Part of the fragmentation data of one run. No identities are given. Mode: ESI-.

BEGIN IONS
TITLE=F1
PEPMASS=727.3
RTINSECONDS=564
126.9 81
255.2 100
521.2 57
601.3 37
666.4 45
727.1 73
END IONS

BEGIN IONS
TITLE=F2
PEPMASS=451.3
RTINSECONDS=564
138.9 70
355.3 27
363.2 56
364.2 55
365.2 37
389.3 100
405.3 27
407.3 88
433.3 55
434.3 28
END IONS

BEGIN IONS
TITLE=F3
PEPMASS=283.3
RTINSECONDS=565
282.3 100
283.3 95
END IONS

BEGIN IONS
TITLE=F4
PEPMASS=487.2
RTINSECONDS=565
126.9 100
END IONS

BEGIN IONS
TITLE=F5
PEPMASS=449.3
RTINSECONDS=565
138.9 19
363.2 100
363.2 19
364.2 38
405.3 22
433.3 93
434.3 50
END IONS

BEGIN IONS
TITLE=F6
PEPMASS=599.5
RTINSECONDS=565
116.9 2
126.9 10
269.2 100
270.3 15
533.3 3
535.4 3
END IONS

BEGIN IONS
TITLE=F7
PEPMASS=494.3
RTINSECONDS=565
123.0 12
138.1 100
305.2 9
363.2 35
364.2 16
433.3 34
434.3 9
435.3 9
END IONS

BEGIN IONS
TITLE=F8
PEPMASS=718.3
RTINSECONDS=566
126.9 61
269.3 59
312.3 100
313.3 22
END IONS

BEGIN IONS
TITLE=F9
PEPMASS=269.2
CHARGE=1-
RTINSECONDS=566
226.6 1
269.2 100
END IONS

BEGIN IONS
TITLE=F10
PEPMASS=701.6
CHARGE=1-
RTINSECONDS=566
126.9 5
265.0 5
312.3 13
476.3 2
641.6 100
642.6 68
642.6 2
643.6 23
655.4 3
656.4 3
END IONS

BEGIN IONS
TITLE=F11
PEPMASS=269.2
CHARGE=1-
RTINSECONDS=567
251.2 1
269.2 100
END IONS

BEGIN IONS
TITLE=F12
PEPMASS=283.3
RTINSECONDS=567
282.2 16
282.3 100
283.3 70
END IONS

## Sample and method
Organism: Asparagopsis taxiformis
Acquired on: Bruker timsTOF
Sample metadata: sampling year: 2022; time: Summer; material: gametophyte thalli; fractiontype: F'; site: Shikmona
Study: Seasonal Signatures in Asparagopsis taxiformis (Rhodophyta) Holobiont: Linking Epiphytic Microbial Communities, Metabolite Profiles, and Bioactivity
